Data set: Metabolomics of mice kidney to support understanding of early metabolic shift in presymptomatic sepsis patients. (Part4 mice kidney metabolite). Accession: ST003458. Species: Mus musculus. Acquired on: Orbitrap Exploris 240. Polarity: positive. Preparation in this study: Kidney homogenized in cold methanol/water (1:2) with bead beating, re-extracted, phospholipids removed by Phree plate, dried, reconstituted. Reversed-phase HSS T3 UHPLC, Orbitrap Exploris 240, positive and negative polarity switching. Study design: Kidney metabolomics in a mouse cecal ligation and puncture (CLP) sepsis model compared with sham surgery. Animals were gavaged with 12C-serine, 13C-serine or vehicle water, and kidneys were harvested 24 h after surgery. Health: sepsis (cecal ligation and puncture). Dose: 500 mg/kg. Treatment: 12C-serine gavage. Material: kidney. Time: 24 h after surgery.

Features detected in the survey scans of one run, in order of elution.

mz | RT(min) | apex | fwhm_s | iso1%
197.128 | 5.99 | 3.5e5 | 3 | -
462.238 | 6.00 | 1.2e6 | 3 | -
254.094 | 6.00 | 1.2e6 | 3 | -
255.131 | 6.00 | 1.1e6 | 3 | -
580.620 | 6.00 | 9.4e5 | 3 | 93
215.139 | 6.00 | 7.7e5 | 3 | -
256.175 | 6.00 | 6.4e5 | 3 | -
658.702 | 6.00 | 6.3e5 | 3 | 107
120.065 | 6.00 | 5.8e5 | 3 | -
133.086 | 6.00 | 5.0e5 | 3 | -
427.253 | 6.00 | 4.5e5 | 3 | -
519.788 | 6.00 | 4.3e5 | 3 | 59
188.092 | 6.00 | 3.9e5 | 3 | -
572.340 | 6.00 | 3.8e5 | 3 | -
576.020 | 6.01 | 2.2e6 | 3 | 83
364.755 | 6.01 | 1.2e6 | 3 | -
251.106 | 6.01 | 1.2e6 | 3 | -
359.229 | 6.01 | 6.4e5 | 3 | -
621.383 | 6.01 | 3.7e5 | 3 | -
219.134 | 6.02 | 1.9e6 | 3 | -
304.187 | 6.02 | 1.8e6 | 3 | -
538.810 | 6.02 | 1.4e6 | 3 | 63
317.179 | 6.02 | 1.1e6 | 3 | 48
229.118 | 6.02 | 7.2e5 | 3 | -
269.111 | 6.02 | 7.0e5 | 3 | -
365.218 | 6.02 | 6.5e5 | 3 | -
478.337 | 6.02 | 5.3e5 | 3 | -
201.123 | 6.02 | 5.2e5 | 3 | -
345.250 | 6.02 | 3.6e5 | 3 | -
302.207 | 6.03 | 1.9e6 | 3 | 10
439.224 | 6.03 | 1.9e6 | 3 | 47
694.734 | 6.03 | 1.6e6 | 3 | 108
648.689 | 6.03 | 1.3e6 | 3 | 106
401.287 | 6.03 | 1.2e6 | 3 | 23
384.214 | 6.03 | 9.2e5 | 3 | 62
293.117 | 6.03 | 8.8e5 | 2 | -
510.267 | 6.03 | 8.2e5 | 3 | 85
728.874 | 6.03 | 7.6e5 | 3 | 82
345.213 | 6.03 | 7.5e5 | 3 | -
326.169 | 6.03 | 7.2e5 | 3 | -
628.378 | 6.03 | 6.9e5 | 3 | -
221.095 | 6.03 | 6.0e5 | 3 | -
324.190 | 6.03 | 5.4e5 | 3 | -
486.253 | 6.03 | 5.3e5 | 3 | -
351.243 | 6.03 | 5.1e5 | 3 | 58
171.113 | 6.03 | 5.1e5 | 3 | -
455.741 | 6.03 | 5.1e5 | 3 | -
354.705 | 6.03 | 4.1e5 | 3 | -
526.362 | 6.03 | 4.0e5 | 9 | -
571.315 | 6.03 | 3.6e5 | 3 | -
296.158 | 6.05 | 1.8e6 | 3 | -
474.292 | 6.05 | 1.1e6 | 3 | -
581.869 | 6.05 | 1.0e6 | 3 | 71
434.250 | 6.05 | 7.4e5 | 3 | 48
553.801 | 6.05 | 7.1e5 | 3 | 68
332.182 | 6.05 | 6.7e5 | 3 | -
488.320 | 6.05 | 6.4e5 | 5 | 20
310.140 | 6.05 | 4.7e5 | 3 | -
526.827 | 6.05 | 4.4e5 | 3 | 74
395.227 | 6.05 | 3.6e5 | 3 | -
313.186 | 6.05 | 3.5e5 | 4 | -
430.303 | 6.06 | 2.3e6 | 3 | 22
292.133 | 6.06 | 1.5e6 | 3 | -
428.275 | 6.06 | 9.4e5 | 3 | 76
502.324 | 6.06 | 7.6e5 | 3 | -
451.266 | 6.06 | 7.5e5 | 3 | -
570.350 | 6.06 | 7.5e5 | 3 | -
431.262 | 6.06 | 7.4e5 | 3 | -
306.179 | 6.06 | 7.2e5 | 4 | -
428.525 | 6.06 | 7.2e5 | 3 | -
104.053 | 6.06 | 5.4e5 | 3 | -
728.430 | 6.06 | 4.5e5 | 3 | -
257.093 | 6.06 | 4.5e5 | 3 | -
251.137 | 6.06 | 4.3e5 | 12 | -
375.187 | 6.06 | 4.2e5 | 4 | -
416.230 | 6.06 | 3.8e5 | 2 | -
616.333 | 6.06 | 3.6e5 | 3 | 66
421.217 | 6.06 | 3.6e5 | 3 | -
570.697 | 6.07 | 2.7e6 | 3 | 99
260.161 | 6.07 | 1.8e6 | 3 | -
501.340 | 6.07 | 1.7e6 | 3 | 23
643.341 | 6.07 | 8.6e5 | 3 | 28
116.071 | 6.07 | 8.3e5 | 17 | -
453.259 | 6.07 | 8.3e5 | 3 | -
456.767 | 6.07 | 7.9e5 | 3 | 47
479.297 | 6.07 | 7.7e5 | 3 | -
242.150 | 6.07 | 7.6e5 | 3 | -
516.777 | 6.07 | 7.5e5 | 3 | -
442.757 | 6.07 | 6.5e5 | 3 | -
587.315 | 6.07 | 6.0e5 | 3 | -
432.245 | 6.07 | 5.0e5 | 3 | -
581.292 | 6.07 | 4.2e5 | 3 | 85
611.350 | 6.07 | 3.7e5 | 3 | -
491.260 | 6.08 | 2.6e6 | 3 | -
404.920 | 6.08 | 2.6e6 | 3 | 72
592.816 | 6.08 | 1.1e6 | 3 | 66
490.306 | 6.08 | 9.8e5 | 2 | 24
244.154 | 6.08 | 8.3e5 | 3 | -
363.201 | 6.08 | 7.2e5 | 3 | -
536.828 | 6.08 | 7.0e5 | 3 | 50
823.070 | 6.08 | 6.4e5 | 3 | -
612.721 | 6.08 | 5.3e5 | 3 | -
350.172 | 6.08 | 4.1e5 | 4 | -
135.102 | 6.08 | 3.7e5 | 5 | -
352.187 | 6.09 | 1.7e6 | 3 | -
302.111 | 6.09 | 1.7e6 | 3 | -
393.225 | 6.09 | 1.2e6 | 3 | -
700.068 | 6.09 | 1.0e6 | 4 | 103
515.283 | 6.09 | 9.7e5 | 3 | -
263.103 | 6.09 | 8.2e5 | 2 | -
407.266 | 6.09 | 8.1e5 | 4 | 19
361.209 | 6.09 | 7.6e5 | 3 | -
598.799 | 6.09 | 7.4e5 | 2 | -
435.272 | 6.09 | 7.2e5 | 3 | -
471.256 | 6.09 | 7.2e5 | 3 | -
537.264 | 6.09 | 6.8e5 | 3 | -
564.000 | 6.09 | 6.2e5 | 3 | -
676.064 | 6.09 | 5.7e5 | 2 | -
605.693 | 6.09 | 5.6e5 | 3 | -
447.738 | 6.09 | 4.3e5 | 3 | -
336.159 | 6.09 | 4.1e5 | 4 | -
383.190 | 6.09 | 3.8e5 | 3 | -
429.252 | 6.09 | 3.6e5 | 3 | -
584.304 | 6.10 | 2.0e6 | 3 | -
300.199 | 6.10 | 1.9e6 | 3 | 34
350.217 | 6.10 | 1.7e6 | 3 | -
529.346 | 6.10 | 1.4e6 | 2 | -
386.719 | 6.10 | 1.2e6 | 3 | 48
349.697 | 6.10 | 1.1e6 | 3 | 33
614.342 | 6.10 | 9.1e5 | 3 | 95
511.250 | 6.10 | 7.0e5 | 3 | -
430.266 | 6.10 | 6.7e5 | 3 | -
318.148 | 6.10 | 4.5e5 | 5 | -
673.383 | 6.10 | 4.5e5 | 3 | 104
377.186 | 6.10 | 4.4e5 | 4 | -
599.391 | 6.11 | 2.2e6 | 3 | 39
213.160 | 6.11 | 2.2e6 | 3 | -
354.200 | 6.11 | 2.1e6 | 3 | -
449.260 | 6.11 | 9.7e5 | 3 | 41
613.331 | 6.11 | 8.4e5 | 3 | -
314.208 | 6.11 | 7.2e5 | 3 | -
603.574 | 6.11 | 7.0e5 | 3 | -
185.165 | 6.11 | 6.7e5 | 3 | -
277.118 | 6.11 | 6.6e5 | 3 | -
804.096 | 6.11 | 6.2e5 | 3 | 131
548.613 | 6.11 | 6.1e5 | 3 | 84
506.272 | 6.11 | 5.8e5 | 3 | -
609.848 | 6.11 | 5.0e5 | 3 | -
316.127 | 6.11 | 4.9e5 | 3 | -
389.203 | 6.11 | 4.0e5 | 3 | -
635.311 | 6.11 | 3.7e5 | 3 | -
676.358 | 6.12 | 2.5e6 | 3 | 65
253.152 | 6.12 | 2.2e6 | 6 | 11
261.145 | 6.12 | 1.5e6 | 3 | -
574.329 | 6.12 | 1.2e6 | 3 | -
483.316 | 6.12 | 8.1e5 | 3 | -
575.368 | 6.12 | 6.4e5 | 3 | 105
428.251 | 6.12 | 5.0e5 | 5 | -
525.057 | 6.12 | 4.1e5 | 3 | -
705.761 | 6.12 | 3.8e5 | 3 | 135
545.623 | 6.12 | 3.6e5 | 3 | 97
223.108 | 6.13 | 2.0e6 | 3 | -
290.171 | 6.13 | 1.9e6 | 5 | -
502.290 | 6.13 | 1.2e6 | 3 | 58
678.346 | 6.13 | 1.1e6 | 3 | 35
458.309 | 6.13 | 1.1e6 | 3 | 39
601.330 | 6.13 | 1.1e6 | 5 | 69
348.177 | 6.13 | 9.9e5 | 3 | -
322.176 | 6.13 | 8.9e5 | 3 | -
570.306 | 6.13 | 7.5e5 | 3 | -
699.405 | 6.13 | 7.3e5 | 3 | 108
634.900 | 6.13 | 5.6e5 | 3 | 62
306.148 | 6.13 | 4.7e5 | 3 | -
345.213 | 6.13 | 4.6e5 | 8 | -
433.302 | 6.13 | 4.0e5 | 4 | -
408.235 | 6.14 | 2.3e6 | 3 | 43
276.134 | 6.14 | 2.1e6 | 3 | -
283.176 | 6.14 | 1.7e6 | 3 | -
484.733 | 6.14 | 1.4e6 | 3 | 54
401.251 | 6.14 | 1.3e6 | 3 | -
132.102 | 6.14 | 1.1e6 | 3 | -
164.074 | 6.14 | 8.7e5 | 3 | -
576.336 | 6.14 | 8.1e5 | 3 | 57
689.352 | 6.14 | 7.2e5 | 3 | 77
815.463 | 6.14 | 7.1e5 | 3 | -
656.345 | 6.14 | 6.6e5 | 3 | 100
616.367 | 6.14 | 6.1e5 | 5 | -
656.378 | 6.14 | 5.8e5 | 3 | -
225.121 | 6.14 | 5.8e5 | 5 | -
533.303 | 6.14 | 4.7e5 | 3 | 120
285.124 | 6.14 | 4.6e5 | 3 | -
320.164 | 6.14 | 4.5e5 | 5 | -
515.330 | 6.14 | 4.5e5 | 4 | -
558.361 | 6.14 | 4.4e5 | 3 | -
279.101 | 6.14 | 3.8e5 | 3 | -
416.287 | 6.14 | 3.6e5 | 4 | -
150.058 | 6.14 | 3.5e5 | 5 | -
396.213 | 6.14 | 3.5e5 | 3 | -
585.292 | 6.16 | 2.7e6 | 3 | 95
159.065 | 6.16 | 2.5e6 | 4 | 6
684.783 | 6.16 | 2.4e6 | 3 | 111
640.839 | 6.16 | 1.8e6 | 3 | 64
556.831 | 6.16 | 1.6e6 | 3 | 57
146.060 | 6.16 | 1.6e6 | 3 | -
227.079 | 6.16 | 1.3e6 | 3 | -
579.275 | 6.16 | 1.2e6 | 3 | -
414.236 | 6.16 | 1.1e6 | 3 | 57
581.839 | 6.16 | 1.1e6 | 3 | 73
877.435 | 6.16 | 1.1e6 | 3 | 81
245.092 | 6.16 | 1.0e6 | 3 | -
514.090 | 6.16 | 9.8e5 | 3 | -
514.341 | 6.16 | 8.5e5 | 3 | -
520.316 | 6.16 | 7.7e5 | 3 | -
190.107 | 6.16 | 7.4e5 | 3 | -
507.244 | 6.16 | 6.8e5 | 3 | -
513.839 | 6.16 | 6.2e5 | 3 | -
508.276 | 6.16 | 5.9e5 | 3 | -
288.192 | 6.16 | 5.5e5 | 3 | -
172.097 | 6.16 | 4.9e5 | 3 | -
366.203 | 6.16 | 4.4e5 | 3 | -
297.154 | 6.16 | 4.3e5 | 3 | -
171.113 | 6.16 | 4.1e5 | 6 | -
598.349 | 6.16 | 3.9e5 | 3 | -
305.022 | 6.16 | 3.8e5 | 3 | -
619.377 | 6.16 | 3.7e5 | 3 | -
474.328 | 6.16 | 3.6e5 | 6 | -
492.300 | 6.16 | 3.5e5 | 3 | -
628.360 | 6.17 | 2.5e6 | 3 | 62
374.169 | 6.17 | 2.0e6 | 3 | -
387.296 | 6.17 | 1.9e6 | 3 | -
368.229 | 6.17 | 1.7e6 | 3 | 20
405.217 | 6.17 | 1.6e6 | 3 | -
336.232 | 6.17 | 1.5e6 | 3 | -
644.336 | 6.17 | 1.5e6 | 3 | -
671.350 | 6.17 | 1.1e6 | 3 | -
373.245 | 6.17 | 1.1e6 | 5 | -
528.278 | 6.17 | 1.0e6 | 3 | -
400.201 | 6.17 | 9.7e5 | 3 | -
130.086 | 6.17 | 9.6e5 | 3 | -
257.173 | 6.17 | 9.6e5 | 3 | -
283.129 | 6.17 | 8.0e5 | 3 | -
677.391 | 6.17 | 8.0e5 | 3 | 107
443.753 | 6.17 | 7.7e5 | 3 | -
433.243 | 6.17 | 7.5e5 | 3 | -
714.452 | 6.17 | 6.8e5 | 5 | -
72.081 | 6.17 | 6.4e5 | 3 | -
642.025 | 6.17 | 5.5e5 | 3 | 97
456.318 | 6.17 | 4.7e5 | 3 | -
502.322 | 6.17 | 4.6e5 | 3 | -
542.293 | 6.17 | 4.4e5 | 3 | -
482.309 | 6.17 | 4.3e5 | 3 | -
396.178 | 6.17 | 4.2e5 | 9 | -
776.367 | 6.17 | 4.1e5 | 3 | 104
637.870 | 6.18 | 2.2e6 | 3 | 63
425.583 | 6.18 | 1.9e6 | 3 | 80
312.153 | 6.18 | 1.5e6 | 3 | -
487.324 | 6.18 | 1.5e6 | 3 | 23
575.768 | 6.18 | 1.2e6 | 3 | 71
269.147 | 6.18 | 1.1e6 | 4 | -
554.797 | 6.18 | 1.1e6 | 3 | -
613.885 | 6.18 | 1.0e6 | 3 | 80
336.179 | 6.18 | 9.9e5 | 3 | 37
477.329 | 6.18 | 8.7e5 | 3 | -
535.796 | 6.18 | 7.3e5 | 3 | -
201.123 | 6.18 | 7.0e5 | 5 | -
134.081 | 6.18 | 5.9e5 | 3 | -
384.224 | 6.18 | 4.6e5 | 3 | -
520.337 | 6.18 | 4.3e5 | 4 | -
241.658 | 6.18 | 3.9e5 | 3 | -
475.251 | 6.19 | 1.4e6 | 3 | -
434.256 | 6.19 | 1.4e6 | 3 | 46
429.234 | 6.19 | 1.1e6 | 3 | -
497.234 | 6.19 | 1.0e6 | 3 | -
117.055 | 6.19 | 1.0e6 | 4 | -
329.224 | 6.19 | 9.8e5 | 3 | -
144.066 | 6.19 | 6.4e5 | 3 | -
648.361 | 6.19 | 5.0e5 | 3 | -
577.340 | 6.19 | 4.1e5 | 5 | -
445.244 | 6.19 | 4.1e5 | 5 | -
209.138 | 6.19 | 3.7e5 | 4 | -
769.425 | 6.19 | 3.6e5 | 3 | -
382.227 | 6.20 | 2.4e6 | 3 | 46
439.267 | 6.20 | 2.1e6 | 3 | -
259.105 | 6.20 | 2.0e6 | 3 | -
421.764 | 6.20 | 2.0e6 | 3 | -
446.233 | 6.20 | 1.2e6 | 3 | -
444.318 | 6.20 | 1.1e6 | 3 | -
185.128 | 6.20 | 1.0e6 | 3 | -
410.720 | 6.20 | 9.3e5 | 3 | -
473.241 | 6.20 | 8.4e5 | 3 | -
503.252 | 6.20 | 7.3e5 | 3 | -
361.208 | 6.20 | 6.9e5 | 4 | -
500.295 | 6.20 | 5.6e5 | 5 | 52
120.081 | 6.20 | 5.4e5 | 2 | -
673.372 | 6.20 | 5.4e5 | 3 | -
173.092 | 6.20 | 4.8e5 | 4 | -
432.246 | 6.20 | 4.8e5 | 2 | -
249.123 | 6.20 | 4.7e5 | 3 | -
448.746 | 6.20 | 4.0e5 | 3 | -
788.958 | 6.20 | 3.8e5 | 3 | -
289.116 | 6.21 | 2.6e6 | 3 | 12
473.761 | 6.21 | 2.6e6 | 3 | 48
594.846 | 6.21 | 2.5e6 | 3 | 65
692.918 | 6.21 | 2.1e6 | 3 | 73
401.203 | 6.21 | 1.9e6 | 3 | -
243.134 | 6.21 | 1.8e6 | 3 | -
424.217 | 6.21 | 1.8e6 | 3 | -
304.187 | 6.21 | 1.7e6 | 4 | -
326.169 | 6.21 | 1.4e6 | 3 | -
261.144 | 6.21 | 1.3e6 | 3 | -
294.145 | 6.21 | 1.3e6 | 3 | -
502.251 | 6.21 | 9.5e5 | 3 | -
735.403 | 6.21 | 8.9e5 | 3 | 73
704.823 | 6.21 | 8.3e5 | 3 | -
407.266 | 6.21 | 7.8e5 | 3 | -
393.727 | 6.21 | 5.8e5 | 3 | -
580.304 | 6.21 | 4.3e5 | 3 | -
423.186 | 6.21 | 4.0e5 | 5 | -
591.847 | 6.21 | 3.5e5 | 3 | -
599.391 | 6.22 | 2.6e6 | 3 | 31
584.377 | 6.22 | 2.5e6 | 3 | 34
593.345 | 6.22 | 2.1e6 | 3 | 108
339.164 | 6.22 | 1.9e6 | 3 | -
379.877 | 6.22 | 1.9e6 | 3 | 61
472.325 | 6.22 | 1.9e6 | 3 | 25
317.182 | 6.22 | 1.7e6 | 3 | -
265.122 | 6.22 | 1.7e6 | 3 | -
580.333 | 6.22 | 1.6e6 | 4 | 58
246.170 | 6.22 | 1.6e6 | 3 | -
292.692 | 6.22 | 1.3e6 | 3 | -
472.240 | 6.22 | 1.1e6 | 3 | -
517.809 | 6.22 | 1.1e6 | 3 | 54
371.229 | 6.22 | 9.8e5 | 5 | -
360.217 | 6.22 | 9.4e5 | 3 | -
328.708 | 6.22 | 8.4e5 | 3 | -
394.198 | 6.22 | 7.0e5 | 3 | -
501.972 | 6.22 | 6.9e5 | 2 | 49
773.367 | 6.22 | 5.2e5 | 3 | -
308.197 | 6.23 | 2.6e6 | 3 | -
439.210 | 6.23 | 2.5e6 | 3 | 74
635.368 | 6.23 | 2.3e6 | 3 | 70
411.222 | 6.23 | 1.9e6 | 3 | 22
233.150 | 6.23 | 1.8e6 | 3 | -
485.269 | 6.23 | 1.7e6 | 3 | 57
509.794 | 6.23 | 1.6e6 | 3 | 64
340.151 | 6.23 | 9.5e5 | 3 | -
456.269 | 6.23 | 9.2e5 | 3 | -
463.764 | 6.23 | 7.8e5 | 3 | 44
656.409 | 6.23 | 7.3e5 | 3 | -
584.346 | 6.23 | 6.1e5 | 3 | -
679.296 | 6.23 | 5.9e5 | 3 | -
335.218 | 6.23 | 5.1e5 | 3 | -
415.303 | 6.23 | 4.6e5 | 7 | -
678.848 | 6.23 | 4.5e5 | 3 | -
461.201 | 6.23 | 4.5e5 | 3 | -
312.153 | 6.24 | 1.5e6 | 3 | -
290.171 | 6.24 | 1.5e6 | 3 | -
673.425 | 6.24 | 1.1e6 | 2 | -
331.198 | 6.24 | 9.8e5 | 3 | -
396.706 | 6.24 | 8.9e5 | 3 | 60
147.076 | 6.24 | 8.9e5 | 3 | -
360.202 | 6.24 | 7.1e5 | 3 | -
353.179 | 6.24 | 4.7e5 | 3 | -
338.171 | 6.24 | 4.7e5 | 3 | -
529.986 | 6.24 | 4.3e5 | 3 | -
375.224 | 6.24 | 4.0e5 | 6 | -
610.830 | 6.24 | 3.9e5 | 3 | -
466.266 | 6.24 | 3.7e5 | 3 | -
729.072 | 6.24 | 3.5e5 | 2 | -
763.082 | 6.24 | 3.5e5 | 3 | 192
500.356 | 6.25 | 2.5e6 | 3 | 26
324.156 | 6.25 | 2.4e6 | 3 | -
314.208 | 6.25 | 1.6e6 | 3 | -
614.797 | 6.25 | 1.6e6 | 3 | 51
576.828 | 6.25 | 1.2e6 | 3 | 54
346.138 | 6.25 | 1.0e6 | 3 | -
332.218 | 6.25 | 9.2e5 | 3 | -
688.070 | 6.25 | 9.1e5 | 3 | 130
250.681 | 6.25 | 7.6e5 | 3 | -
602.315 | 6.25 | 7.4e5 | 3 | -
543.332 | 6.25 | 7.4e5 | 3 | -
343.198 | 6.25 | 7.3e5 | 3 | -
348.213 | 6.25 | 4.2e5 | 4 | -
389.203 | 6.25 | 3.9e5 | 5 | -
384.888 | 6.25 | 3.8e5 | 3 | -
413.201 | 6.26 | 1.8e6 | 3 | -
391.219 | 6.26 | 1.5e6 | 3 | 26
239.137 | 6.26 | 1.3e6 | 3 | -
410.200 | 6.26 | 1.1e6 | 3 | 61
692.741 | 6.26 | 9.9e5 | 3 | 136
484.759 | 6.26 | 8.5e5 | 3 | -
282.143 | 6.26 | 8.1e5 | 4 | -
700.070 | 6.26 | 7.3e5 | 3 | 123
536.313 | 6.26 | 7.1e5 | 2 | 38
592.348 | 6.26 | 5.6e5 | 5 | 58
260.160 | 6.26 | 5.2e5 | 6 | -
403.556 | 6.26 | 5.1e5 | 3 | -
426.238 | 6.26 | 3.8e5 | 3 | -
613.327 | 6.26 | 3.8e5 | 3 | -
515.795 | 6.26 | 3.7e5 | 3 | 102
